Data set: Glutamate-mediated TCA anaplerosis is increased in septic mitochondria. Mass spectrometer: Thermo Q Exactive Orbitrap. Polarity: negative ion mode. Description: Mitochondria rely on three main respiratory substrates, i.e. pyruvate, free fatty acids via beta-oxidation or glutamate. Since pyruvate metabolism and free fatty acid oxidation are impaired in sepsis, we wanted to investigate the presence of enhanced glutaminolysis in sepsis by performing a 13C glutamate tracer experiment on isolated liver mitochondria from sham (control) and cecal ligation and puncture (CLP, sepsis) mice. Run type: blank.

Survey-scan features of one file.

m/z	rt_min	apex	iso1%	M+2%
309.292	32.43	2.2e5	-	-
443.387	32.43	1.8e5	-	-
381.230	32.43	1.8e5	-	-
308.260	32.43	1.6e5	-	-
529.460	32.44	8.7e5	-	-
393.296	32.44	2.8e5	-	-
418.338	32.45	2.9e5	-	-
407.312	32.45	2.0e5	-	-
505.415	32.45	1.6e5	-	-
489.279	32.45	1.5e5	-	-
417.335	32.48	1.1e6	-	-
299.260	32.48	7.4e5	17	-
341.271	32.48	1.6e5	-	-
468.455	32.50	1.1e6	32	-
594.487	32.51	9.8e5	37	-
346.287	32.51	7.8e5	9	-
481.333	32.51	4.6e5	29	-
517.460	32.51	2.2e5	42	-
313.295	32.51	1.9e5	-	-
528.476	32.52	3.2e6	33	6
504.432	32.52	4.0e5	33	39
760.513	32.52	3.0e5	51	-
694.482	32.52	2.9e5	-	-
520.450	32.52	1.9e5	-	-
393.296	32.55	3.3e5	-	-
387.324	32.55	1.5e5	-	-
512.445	32.56	4.0e5	-	-
267.245	32.56	2.9e5	-	-
546.429	32.56	2.3e5	-	-
696.267	32.56	1.6e5	-	-
371.329	32.56	1.5e5	-	-
495.455	32.56	1.5e6	31	-
570.523	32.56	8.0e5	-	-
469.403	32.56	3.3e5	-	-
610.482	32.56	1.9e5	-	-
572.466	32.57	9.5e5	34	-
225.198	32.58	3.6e5	-	-
416.327	32.58	3.5e5	-	-
377.274	32.59	4.9e5	-	-
407.366	32.60	1.9e5	-	-
548.422	32.60	1.9e5	-	-
413.376	32.61	3.9e5	30	-
531.476	32.61	3.8e5	-	-
407.312	32.61	2.0e5	-	-
481.358	32.61	1.8e5	-	-
312.292	32.62	8.1e5	-	-
393.295	32.62	3.1e5	-	-
596.575	32.62	2.2e5	43	-
445.381	32.63	8.4e5	26	-
450.444	32.63	2.0e5	-	-
508.377	32.63	2.0e5	-	-
586.518	32.63	1.5e5	-	-
505.403	32.64	4.3e5	32	-
532.479	32.65	1.5e5	-	-
323.221	32.66	1.5e5	-	-
507.374	32.67	3.6e5	-	-
367.359	32.67	2.7e5	-	-
407.311	32.67	1.8e5	-	-
335.221	32.69	3.6e5	-	-
571.527	32.70	3.2e5	-	-
510.502	32.70	3.0e5	34	-
772.521	32.70	2.0e5	-	-
718.315	32.71	3.6e6	32	-
507.419	32.71	7.4e5	36	-
836.535	32.71	3.5e5	31	-
585.494	32.71	2.7e5	42	-
626.549	32.71	2.3e5	37	-
546.479	32.71	1.5e5	-	-
694.271	32.72	4.3e5	-	-
558.487	32.72	2.7e5	-	-
542.492	32.72	2.3e5	35	-
698.513	32.72	2.2e5	-	-
600.534	32.73	3.1e5	-	-
498.466	32.73	1.5e5	-	-
455.423	32.74	1.5e5	-	-
393.287	32.75	6.7e5	25	-
213.075	32.75	1.5e5	-	-
835.532	32.76	7.1e5	-	-
337.251	32.77	1.8e5	-	-
485.434	32.79	2.7e5	-	-
720.321	32.82	2.2e5	-	-
524.445	32.82	1.6e5	-	-
406.309	32.83	2.1e6	12	-
402.314	32.83	1.3e6	26	-
369.277	32.83	6.5e5	26	-
771.517	32.83	4.2e5	-	-
740.523	32.83	2.8e5	-	-
888.565	32.83	1.7e5	-	-
462.335	32.84	4.2e5	25	-
393.296	32.85	3.1e5	-	-
615.540	32.85	1.7e5	-	-
762.584	32.86	8.2e5	-	-
498.429	32.86	3.2e5	33	-
423.397	32.86	1.7e5	-	-
821.114	32.86	1.7e5	-	-
483.418	32.87	1.5e6	29	-
558.451	32.87	7.5e5	-	-
301.218	32.87	5.4e5	21	-
419.321	32.87	3.0e5	-	-
721.501	32.87	1.6e5	-	-
506.380	32.88	1.5e6	18	-
464.334	32.88	5.3e5	-	-
481.403	32.88	4.9e5	27	-
598.518	32.88	4.4e5	-	-
421.381	32.88	3.1e5	30	-
407.312	32.88	2.1e5	-	-
369.302	32.88	1.6e5	-	-
393.296	32.89	2.5e5	-	-
415.319	32.89	1.7e5	-	-
574.473	32.89	1.5e5	-	-
297.256	32.90	1.5e5	-	-
407.302	32.91	3.3e5	-	-
346.287	32.92	9.8e5	-	-
584.539	32.92	4.2e5	-	-
559.454	32.92	2.6e5	-	-
412.345	32.93	7.9e5	26	-
297.281	32.93	2.5e5	-	-
599.521	32.93	1.7e5	-	-
534.406	32.93	1.5e5	-	-
720.497	32.94	2.9e5	-	-
819.593	32.95	1.3e6	-	-
468.455	32.95	9.3e5	-	-
352.323	32.95	3.2e5	-	-
538.497	32.95	2.8e5	-	-
463.330	32.96	2.2e6	-	-
722.513	32.96	1.5e6	45	-
214.072	32.96	9.0e5	-	-
280.265	32.96	5.2e5	19	-
504.432	32.96	3.5e5	-	-
681.590	32.96	2.5e5	-	-
697.439	32.96	2.5e5	-	-
893.152	32.96	1.7e5	-	-
761.580	32.97	1.8e6	-	-
841.577	32.97	8.6e5	-	-
487.413	32.97	5.2e5	28	-
515.219	32.97	4.0e5	-	-
864.573	32.97	3.1e5	-	-
601.492	32.97	1.8e5	-	-
749.532	32.97	1.6e5	-	-
323.221	32.98	5.2e5	-	-
820.596	32.98	4.0e5	26	-
587.510	32.98	3.2e5	47	-
573.494	32.98	2.8e5	40	-
317.249	32.98	2.0e5	-	-
868.604	32.98	1.7e5	65	-
547.426	32.99	3.9e5	-	-
469.459	32.99	2.9e5	-	-
353.307	32.99	1.9e5	-	-
329.282	32.99	1.7e5	-	-
557.456	32.99	1.6e5	-	-
528.476	33.00	2.1e6	31	-
866.588	33.00	5.1e5	-	-
573.478	33.00	3.1e5	-	-
305.250	33.00	2.7e5	-	-
800.579	33.00	2.0e5	-	-
213.075	33.00	1.6e5	-	-
818.590	33.01	2.5e6	-	-
817.577	33.01	2.2e6	-	-
542.455	33.01	9.7e5	-	-
724.517	33.01	1.7e5	-	-
165.041	33.02	4.7e5	-	-
437.376	33.02	4.7e5	29	-
313.079	33.02	4.3e5	-	-
574.445	33.02	2.7e5	-	-
518.411	33.02	1.8e5	-	-
395.366	33.03	1.4e6	32	-
223.029	33.03	4.7e5	-	-
456.390	33.03	3.7e5	-	-
432.371	33.03	3.1e5	29	-
407.312	33.04	2.3e5	-	-
149.010	33.04	2.3e5	-	-
482.434	33.04	2.1e5	-	-
845.608	33.04	1.8e5	-	-
463.244	33.04	1.6e5	-	-
431.343	33.04	1.5e5	-	-
824.579	33.05	4.8e5	-	-
543.459	33.05	3.2e5	-	-
90.734	33.05	1.5e5	-	-
840.573	33.06	1.7e6	-	-
455.387	33.06	1.1e6	-	-
399.361	33.06	1.8e5	-	-
453.371	33.06	1.7e5	-	-
466.440	33.06	1.6e5	-	-
741.526	33.06	1.5e5	-	-
312.300	33.07	9.6e5	11	-
423.303	33.07	2.4e5	-	-
541.460	33.07	1.9e5	-	-
584.502	33.07	1.8e5	-	-
351.291	33.07	1.5e5	-	-
403.266	33.08	5.0e5	34	-
239.060	33.08	3.2e5	-	-
815.562	33.09	2.2e5	-	-
393.295	33.10	2.6e5	-	-
584.357	33.10	1.5e5	-	-
842.589	33.10	1.5e6	50	-
295.265	33.10	1.1e6	26	-
486.393	33.10	5.0e5	28	-
554.529	33.10	2.9e5	44	-
894.152	33.10	1.5e5	-	-
814.558	33.11	3.9e5	-	-
